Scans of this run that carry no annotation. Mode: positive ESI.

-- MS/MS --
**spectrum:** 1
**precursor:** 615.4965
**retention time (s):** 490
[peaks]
    84.9954|22
    100.0835|19
    156.1155|16
    185.0608|35
    210.1315|243
    211.1379|24
    262.1322|20
    312.1679|45
    339.1793|17
    359.2473|650
    360.2517|156
    361.2526|18
    362.1888|22
    613.5176|23
    615.4951|999

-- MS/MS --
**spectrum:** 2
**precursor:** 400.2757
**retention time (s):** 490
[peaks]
    399.2638|65
    399.3044|103
    400.2751|999

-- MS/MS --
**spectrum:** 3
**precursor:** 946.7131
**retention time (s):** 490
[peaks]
    210.1301|16
    262.1270|76
    362.1789|18
    489.2847|36
    616.3994|44
    617.3950|16
    946.7145|999

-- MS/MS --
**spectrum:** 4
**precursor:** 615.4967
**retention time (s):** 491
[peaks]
    100.0817|13
    156.1152|15
    185.0610|13
    210.1313|155
    211.1338|21
    312.1686|36
    359.2474|629
    360.2531|171
    361.2527|15
    615.4973|999

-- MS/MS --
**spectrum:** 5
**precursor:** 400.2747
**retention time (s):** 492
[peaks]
    90.9448|31
    400.2748|999

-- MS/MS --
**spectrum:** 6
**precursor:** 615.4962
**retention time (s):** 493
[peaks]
    210.1311|109
    312.1698|22
    359.2474|758
    360.2501|159
    361.2538|15
    615.4957|999

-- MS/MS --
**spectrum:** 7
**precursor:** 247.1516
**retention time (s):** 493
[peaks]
    107.0310|102
    124.0607|999
    125.0629|56
    148.0643|230
    149.0639|51
    165.0910|57
    189.0923|35

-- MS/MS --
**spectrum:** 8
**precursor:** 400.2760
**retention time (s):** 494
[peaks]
    181.0715|24
    193.0658|27
    235.0792|24
    400.2745|999

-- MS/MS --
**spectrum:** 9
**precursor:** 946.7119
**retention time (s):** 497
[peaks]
    210.1277|35
    262.1294|53
    489.2917|42
    592.4521|48
    616.3969|51
    946.7078|999

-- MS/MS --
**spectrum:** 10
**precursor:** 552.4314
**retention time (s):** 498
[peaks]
    93.0389|35
    119.0580|86
    121.0755|60
    128.0443|38
    147.0935|36
    157.0770|114
    159.0957|57
    171.0939|54
    173.1119|49
    174.1169|47
    175.1308|54
    177.1076|57
    181.0626|43
    184.0989|46
    185.1128|89
    191.1252|81
    193.0585|46
    198.1155|41
    205.1410|162
    211.0748|88
    211.1339|44
    235.1338|47
    267.1987|35
    284.9968|40
    298.3373|49
    319.2297|38
    336.2309|90
    337.2358|71
    349.2443|41
    352.3758|39
    393.3137|48
    453.3528|39
    472.3622|126
    473.3653|99
    549.2679|38
    550.6247|999

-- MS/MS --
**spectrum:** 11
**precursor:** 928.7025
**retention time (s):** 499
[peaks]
    262.1277|87
    362.1871|37
    489.2845|22
    616.3942|39
    617.3894|27
    674.4888|18
    801.5917|27
    928.7025|999

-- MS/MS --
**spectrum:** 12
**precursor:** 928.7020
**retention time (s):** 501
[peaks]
    137.0357|14
    210.1318|25
    262.1262|52
    362.1822|19
    489.2984|21
    490.2955|14
    616.3903|71
    674.5001|13
    802.5984|15
    928.7036|999

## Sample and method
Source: Moorena bouillonii
MS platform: impact HD
Study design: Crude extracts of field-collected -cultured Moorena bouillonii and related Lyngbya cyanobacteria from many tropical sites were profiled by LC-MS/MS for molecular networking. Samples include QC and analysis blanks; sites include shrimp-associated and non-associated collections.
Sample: shrimp association: shrimp; setting: Palmyra Atoll; extract: dichloromethane-methanol (2:1); latitude and longitude as deposited: 5.90 N, 162.12 W; material: cyanobacterial biomass
Dataset: Moorena bouillonii extracts
Tags: Cyanobacterium, Moorena bouillonii
